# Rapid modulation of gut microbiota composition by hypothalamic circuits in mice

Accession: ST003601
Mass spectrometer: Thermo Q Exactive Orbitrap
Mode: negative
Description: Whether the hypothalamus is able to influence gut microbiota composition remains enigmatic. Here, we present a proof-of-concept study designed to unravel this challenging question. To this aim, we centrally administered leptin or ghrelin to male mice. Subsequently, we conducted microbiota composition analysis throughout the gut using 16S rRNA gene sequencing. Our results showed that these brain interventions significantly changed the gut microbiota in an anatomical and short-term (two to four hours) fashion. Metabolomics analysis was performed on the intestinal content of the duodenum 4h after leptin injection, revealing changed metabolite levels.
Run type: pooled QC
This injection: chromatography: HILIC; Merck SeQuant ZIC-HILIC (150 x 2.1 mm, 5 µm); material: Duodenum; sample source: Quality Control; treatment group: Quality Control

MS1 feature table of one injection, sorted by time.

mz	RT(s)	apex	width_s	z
165.020	159	5.6e4	36	-
92.976	159	5.4e4	186	-
362.164	159	5.2e4	36	-
203.057	159	5.1e4	29	-
661.359	159	4.9e4	20	-
155.000	159	4.9e4	33	-
609.366	159	4.4e4	20	-
178.027	159	4.4e4	75	-
128.012	159	3.4e4	20	-
179.003	162	6.1e5	16	1
228.985	162	1.8e5	82	-
187.026	162	7.8e4	30	-
513.252	162	6.5e4	16	-
112.991	162	6.5e4	85	-
139.016	162	5.6e4	43	-
419.229	165	2.1e5	16	-
293.078	165	1.8e5	13	-
308.099	165	1.7e5	13	-
329.191	165	1.4e5	16	-
188.057	165	1.3e5	16	-
174.042	165	9.6e4	23	-
128.961	165	4.9e4	46	-
229.086	165	3.5e4	160	-
190.073	169	5.1e5	13	-
164.013	169	4.6e5	16	-
443.192	169	2.5e5	13	-
261.007	169	2.4e5	16	-
166.010	169	1.8e5	16	-
191.032	169	1.6e5	16	-
507.222	169	1.4e5	13	-
287.007	169	1.4e5	13	-
429.177	169	1.1e5	26	-
133.047	169	9.6e4	13	-
138.057	169	9.4e4	16	-
699.499	169	5.8e4	20	-
185.057	169	3.2e4	75	-
161.048	172	5.9e5	23	1
162.041	172	4.6e5	16	-
344.040	172	4.3e5	16	-
215.104	172	3.9e5	13	-
328.188	172	1.6e5	13	-
401.182	172	9.1e4	16	-
276.054	172	6.1e4	20	-
201.089	172	3.2e4	23	-
112.017	172	2.7e4	26	-
245.012	175	5.7e5	13	-
278.107	175	1.3e5	17	-
509.275	175	9.8e4	26	-
303.003	179	3.0e5	13	-
111.976	179	2.0e5	13	-
133.993	179	1.9e5	17	-
79.958	179	1.7e5	16	-
273.109	179	8.6e4	20	-
92.010	179	3.9e4	29	-
375.276	179	3.2e4	39	-
231.099	182	5.5e5	13	1
172.911	182	4.7e5	13	-
159.031	182	3.9e5	16	-
162.057	182	3.8e5	13	-
224.804	182	2.5e5	13	-
318.932	182	1.9e5	13	-
226.802	182	1.6e5	13	-
91.991	182	1.5e5	20	-
193.036	182	1.3e5	16	-
267.075	182	9.5e4	13	-
294.094	182	8.5e4	13	-
441.176	182	5.2e4	20	-
244.986	182	3.9e4	56	-
128.070	185	1.3e5	23	-
182.978	185	1.2e5	46	-
188.011	185	4.1e4	186	-
194.104	185	2.8e4	20	-
246.992	188	1.3e5	20	-
131.073	188	5.3e4	66	-
153.020	192	5.1e4	16	-
479.192	192	4.0e4	23	-
160.843	195	4.3e5	23	-
305.081	195	3.7e5	13	-
162.840	195	3.6e5	26	-
373.173	195	1.5e5	13	-
436.169	195	1.4e5	13	-
409.150	195	1.2e5	16	-
164.837	195	1.1e5	23	-
433.208	195	1.1e5	13	-
257.819	195	6.1e4	59	-
255.822	195	5.5e4	23	-
90.993	195	5.2e4	65	-
243.968	195	4.8e4	23	-
181.052	195	4.5e4	13	-
187.942	195	4.2e4	26	-
509.239	195	3.8e4	16	-
275.023	198	4.7e5	13	-
183.007	198	4.7e5	13	-
221.013	198	3.8e5	16	-
247.003	198	3.3e5	13	-
494.258	198	3.2e5	13	-
161.047	198	3.2e5	19	-
302.136	198	2.9e5	16	-
174.024	198	2.8e5	16	-
333.008	198	2.3e5	13	-
